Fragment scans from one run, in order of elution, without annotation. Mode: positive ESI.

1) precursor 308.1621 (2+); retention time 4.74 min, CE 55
68.2918 15
69.1462 12
70.0658 18
77.0707 13
81.0705 32
84.0815 38
86.0970 18
89.0604 45
91.0549 24
99.0448 21
103.0549 15
120.0577 27
120.0811 37
121.0078 29
123.0236 100
123.1172 37
130.0654 34
137.0392 39
137.0599 29
145.0499 25
146.0401 13
147.0237 22
149.0390 51
160.0190 14
178.0296 19
192.0607 14
193.0653 71
202.1076 35
207.1796 22
208.0553 29
211.0183 50
219.0811 18
226.0654 16
236.0501 16
270.0320 16
542.0695 13

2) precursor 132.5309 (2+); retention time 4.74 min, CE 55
51.7994 8
53.3798 10
53.4346 9
56.4462 12
57.5406 9
58.0628 10
60.9073 11
65.7246 10
71.2540 10
73.1339 10
78.9979 19
79.0549 12
80.9167 10
82.9290 23
84.3394 11
86.0971 40
97.0081 100
99.0038 51
100.9393 15
104.9083 67
105.0338 15
105.0703 38
106.7649 11
108.9200 10
115.0549 16
117.0578 23
117.0644 10
120.0240 19
122.0197 77
123.9552 20
145.0349 10
199.4619 10
204.0048 10
240.1732 10

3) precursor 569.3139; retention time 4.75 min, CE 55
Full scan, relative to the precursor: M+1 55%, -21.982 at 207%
70.0659 30
80.8811 11
107.0050 13
109.0097 11
179.0859 13
229.2646 12
269.1395 15
304.8722 16
375.0726 17
407.4661 15
439.4869 11
512.3572 12
569.3157 100

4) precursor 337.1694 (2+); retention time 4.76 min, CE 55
56.9657 22
70.0660 45
81.0707 57
84.0815 38
84.9604 100
89.0604 29
102.9708 26
119.0020 34
120.0812 23
122.0550 52
123.1172 20
126.0445 21
130.0653 22
132.0812 29
139.0517 26
145.0497 41
161.0654 22
163.0280 84
174.0728 35
178.1340 20
179.0862 24
180.0892 45
181.0925 34
189.0438 34
196.0860 23
202.1080 49
207.0542 98
207.8390 23
233.0702 94
251.0804 41
277.0965 45
287.1290 29
304.8731 20
305.1390 27
321.1241 22
565.0533 22

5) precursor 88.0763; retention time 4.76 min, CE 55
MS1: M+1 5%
55.9313 1
70.0659 1
72.0452 1
88.0763 100

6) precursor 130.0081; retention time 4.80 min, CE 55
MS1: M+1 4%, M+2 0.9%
60.9873 7
78.9977 26
97.0081 100
120.0239 24

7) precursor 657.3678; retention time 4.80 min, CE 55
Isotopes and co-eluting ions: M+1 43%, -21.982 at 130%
60.9424 35
60.9967 30
61.0858 28
66.0246 24
69.9985 31
70.0660 34
81.0392 34
130.0653 35
134.0320 24
137.0631 24
137.1524 26
151.1561 26
199.1202 25
252.8529 25
270.0699 24
297.7032 25
597.4996 26
657.3676 100

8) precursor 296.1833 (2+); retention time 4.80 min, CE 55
56.9657 15
58.0422 16
70.0660 49
72.0818 21
73.0291 77
74.4561 15
81.0705 26
84.0815 16
84.9605 51
85.0658 16
86.0972 32
89.0602 67
91.0550 16
93.0704 14
102.9708 18
107.0496 16
108.1123 13
118.7483 13
120.0813 24
120.9814 15
121.0652 13
123.1173 13
136.0759 39
137.0712 32
138.0345 26
148.0189 48
148.0554 15
151.0874 21
166.0293 32
176.6422 14
194.5504 13
202.1086 13
202.3351 100
304.8603 24
304.8813 44
449.8390 14

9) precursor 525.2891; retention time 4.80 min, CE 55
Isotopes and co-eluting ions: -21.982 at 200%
51.9039 27
70.0659 100
120.0806 29
137.1761 25
179.0858 49
180.0248 30
202.8957 33
222.1143 30
271.9767 33
303.1198 46
304.8701 49
313.0960 29
332.0021 34
525.2885 89

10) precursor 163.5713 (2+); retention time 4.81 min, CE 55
56.9656 76
70.0659 34
79.0549 23
80.9320 19
80.9458 28
91.0549 76
92.0582 8
95.0497 49
98.9563 11
103.0547 13
105.0340 15
105.0452 9
109.0765 13
116.9666 100
117.9662 9
120.0811 16
121.0649 10
121.0844 10
121.9582 33
124.0416 14
124.5519 14
129.0520 19
130.0654 12
132.0809 8
133.0287 94
134.0317 8
135.0443 100
137.0494 10
138.0571 35
138.5589 13
139.9823 72
140.0299 8
160.0519 21
169.0574 12
177.0224 10
199.1231 10

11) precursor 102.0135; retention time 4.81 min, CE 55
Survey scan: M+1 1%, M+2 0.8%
60.9873 10
78.9977 31
97.0081 100

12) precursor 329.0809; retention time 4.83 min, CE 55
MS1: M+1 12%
56.9656 9
70.0658 4
84.9603 22
86.0970 3
89.0602 3
102.9707 5
129.0183 5
154.0175 13
159.0470 3
160.0550 8
169.0048 8
172.0283 19
177.0226 11
187.0155 7
195.0332 6
199.0545 4
217.0534 4
227.0341 4
231.0696 7
246.0798 6
249.0797 4
274.0758 4
283.0758 9
292.0863 5
301.0861 100
302.0895 8
319.0967 42
324.1023 17

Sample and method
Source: Bacteroides thetaiotaomicron
Mass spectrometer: Thermo Q-Exactive HF
Strain: ATCC 29148
Material: microbial cells
Treatment: 13C-labelled inulin tracer
Time: 24 h
Method: Fmoc-derivatization-LC-HRMS
Sample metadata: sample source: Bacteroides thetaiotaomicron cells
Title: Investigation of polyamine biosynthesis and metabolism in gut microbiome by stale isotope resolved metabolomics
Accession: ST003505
